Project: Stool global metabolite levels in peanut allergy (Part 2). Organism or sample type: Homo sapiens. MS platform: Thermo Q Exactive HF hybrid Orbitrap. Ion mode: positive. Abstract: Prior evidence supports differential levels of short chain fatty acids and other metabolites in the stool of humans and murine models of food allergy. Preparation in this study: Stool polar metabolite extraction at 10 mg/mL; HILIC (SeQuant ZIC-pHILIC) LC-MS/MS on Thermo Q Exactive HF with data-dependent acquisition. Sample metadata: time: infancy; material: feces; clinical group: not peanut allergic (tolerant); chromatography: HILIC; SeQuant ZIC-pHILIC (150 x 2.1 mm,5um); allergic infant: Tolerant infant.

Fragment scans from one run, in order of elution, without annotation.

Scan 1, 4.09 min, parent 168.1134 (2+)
# mass  RA
68.050  528
83.061  288
89.060  3276
95.061  10000
109.077  546
112.087  2439
133.086  302
150.103  2822
151.097  2554
153.065  400
166.073  409
168.113  8110

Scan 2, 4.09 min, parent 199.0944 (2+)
# mass  RA
56.050  453
100.076  10000

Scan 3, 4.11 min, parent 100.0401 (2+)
# mass  RA
55.055  1063
56.050  10000
57.071  428
72.082  1205
82.066  3377

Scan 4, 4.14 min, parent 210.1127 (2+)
# mass  RA
68.050  202
69.071  299
73.029  98
73.066  189
79.943  82
79.971  69
96.045  3147
107.882  63
164.082  182
165.102  172
193.097  188
210.113  10000

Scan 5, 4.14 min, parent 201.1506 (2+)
# mass  RA
56.050  742
100.076  10000
101.080  9741
102.081  6851

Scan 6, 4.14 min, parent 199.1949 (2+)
# mass  RA
56.050  402
100.076  10000

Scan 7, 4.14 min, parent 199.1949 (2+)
# mass  RA
56.050  423
100.076  10000

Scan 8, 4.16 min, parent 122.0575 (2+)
# mass  RA
50.091  4355
54.123  4631
58.932  5156
67.774  4192
73.353  4236
73.529  4226
74.431  4290
75.696  4539
79.845  4636
79.994  6592
80.022  4917
80.056  5376
83.523  5845
83.618  4138
87.463  5879
87.470  4639
91.544  4998
96.219  6118
105.787  5562
122.059  10000

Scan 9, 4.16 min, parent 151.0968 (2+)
# mass  RA
79.480  212
86.870  210
89.060  10000
90.957  240
90.964  273
107.872  217
109.011  1063
124.022  803
151.098  221

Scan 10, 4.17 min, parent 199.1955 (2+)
# mass  RA
56.050  363
100.076  10000

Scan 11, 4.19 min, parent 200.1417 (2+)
# mass  RA
56.050  405
100.076  10000
101.080  9448

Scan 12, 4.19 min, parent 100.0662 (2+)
# mass  RA
55.055  1105
56.050  10000
72.082  1105
82.066  3062

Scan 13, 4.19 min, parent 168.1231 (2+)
# mass  RA
57.034  334
68.050  539
83.061  306
89.060  2316
95.061  10000
112.087  2356
133.086  201
150.103  2720
151.097  2183
153.066  253
166.073  260

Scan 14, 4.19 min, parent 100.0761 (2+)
# mass  RA
55.055  137
56.050  1382
72.082  149
82.066  439
100.076  10000

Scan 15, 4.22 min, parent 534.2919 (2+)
# mass  RA
70.066  10000
84.045  620
86.097  1586
116.071  887
183.150  343
211.144  482
213.124  9634
326.208  1771
419.229  381
534.293  8384

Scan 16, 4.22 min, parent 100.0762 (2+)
# mass  RA
55.055  145
56.050  1367
57.071  58
72.082  165
82.066  416
100.076  10000

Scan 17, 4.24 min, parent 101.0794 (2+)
# mass  RA
56.050  523
56.059  113
57.054  814
73.085  133
83.069  394
101.080  10000

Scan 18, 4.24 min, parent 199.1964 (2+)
# mass  RA
56.050  396
100.076  10000

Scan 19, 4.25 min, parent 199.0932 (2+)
# mass  RA
56.050  323
100.076  10000

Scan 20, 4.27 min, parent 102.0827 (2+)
# mass  RA
55.055  65
56.050  1191
57.054  334
58.051  53
58.057  204
72.081  71
79.870  51
82.066  323
84.072  247
102.081  10000

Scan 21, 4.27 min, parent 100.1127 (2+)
# mass  RA
55.055  1078
56.050  10000
72.082  990
82.066  2980

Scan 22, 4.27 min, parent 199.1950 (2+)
# mass  RA
56.050  280
100.076  10000

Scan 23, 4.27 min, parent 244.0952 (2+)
# mass  RA
79.055  2260
79.604  91
79.614  88
79.620  72
79.638  86
83.149  74
83.192  84
83.198  76
83.205  90
83.246  72
86.097  79
87.000  78
87.101  77
87.111  77
95.050  111
95.529  85
96.045  3130
103.055  3486
105.045  236
107.050  792
107.878  78
125.023  72
131.049  1707
149.060  503
198.113  234
209.299  75
218.171  75
244.097  10000

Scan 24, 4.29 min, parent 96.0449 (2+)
# mass  RA
68.050  408
96.045  10000

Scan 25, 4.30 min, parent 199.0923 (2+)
# mass  RA
56.050  419
100.076  10000

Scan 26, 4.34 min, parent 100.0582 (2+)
# mass  RA
55.055  969
56.050  10000
72.081  1100
82.066  3215

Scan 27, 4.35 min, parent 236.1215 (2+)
# mass  RA
70.066  677
71.069  284
81.045  194
82.049  52
82.053  367
83.056  173
83.061  325
84.064  152
86.097  233
87.100  159
93.045  193
94.049  155
110.072  1140
111.075  912
163.106  106
167.065  96
208.128  151
236.122  10000

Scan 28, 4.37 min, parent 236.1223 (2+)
# mass  RA
70.066  593
71.069  324
81.045  145
82.053  435
83.056  154
83.061  325
84.064  181
86.097  182
87.100  96
93.046  200
94.049  147
110.072  1270
111.075  908
163.106  182
166.061  73
167.065  114
208.128  181
218.112  66
236.122  10000

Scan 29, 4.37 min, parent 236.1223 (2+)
# mass  RA
70.066  683
71.069  322
81.045  161
82.049  66
82.053  493
83.056  193
83.061  359
84.064  194
86.097  184
87.100  120
93.045  251
94.048  176
110.072  1405
111.075  1058
163.107  168
166.061  102
167.065  131
208.128  178
236.122  10000

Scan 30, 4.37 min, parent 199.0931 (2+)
# mass  RA
56.050  494
100.076  10000

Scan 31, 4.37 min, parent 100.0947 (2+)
# mass  RA
55.055  868
56.050  10000
72.082  1100
82.066  2707

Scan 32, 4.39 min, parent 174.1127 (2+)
# mass  RA
55.055  330
56.050  329
70.066  269
71.074  439
90.056  225
93.071  223
108.081  312
110.097  600
114.055  262
128.107  10000
132.066  365
146.060  443
156.102  580
174.113  1216

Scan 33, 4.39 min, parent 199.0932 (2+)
# mass  RA
56.050  345
100.076  10000

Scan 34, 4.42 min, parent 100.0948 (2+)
# mass  RA
55.055  865
56.050  10000
72.082  1198
82.066  3387

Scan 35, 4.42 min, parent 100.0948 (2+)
# mass  RA
55.055  1175
56.050  10000
72.082  1238
82.066  3447

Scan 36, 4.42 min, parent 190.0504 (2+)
# mass  RA
89.039  646
116.050  1470
130.065  308
149.023  139
162.055  6626
190.050  10000

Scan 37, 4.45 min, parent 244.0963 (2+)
# mass  RA
79.055  2119
79.780  72
79.800  86
79.933  77
95.050  231
95.708  73
96.045  2998
103.055  3486
105.045  190
107.050  934
125.023  88
131.049  1667
149.060  394
198.112  328
244.097  10000

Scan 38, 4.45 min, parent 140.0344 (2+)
# mass  RA
54.122  72
66.035  107
70.029  78
70.691  78
72.708  81
72.807  84
75.886  67
78.035  932
79.134  66
79.198  88
79.224  88
79.261  76
79.309  88
82.782  86
82.792  116
86.358  95
86.585  87
86.627  122
86.633  80
94.029  345
95.101  83
104.847  73
104.930  80
104.976  78
122.025  484
122.034  83
122.060  547
140.034  10000
141.848  66
153.645  119
159.052  92

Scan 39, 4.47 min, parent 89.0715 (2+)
# mass  RA
72.045  10000
72.082  1721
89.072  1237

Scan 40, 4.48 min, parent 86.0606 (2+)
# mass  RA
69.034  558
86.061  10000
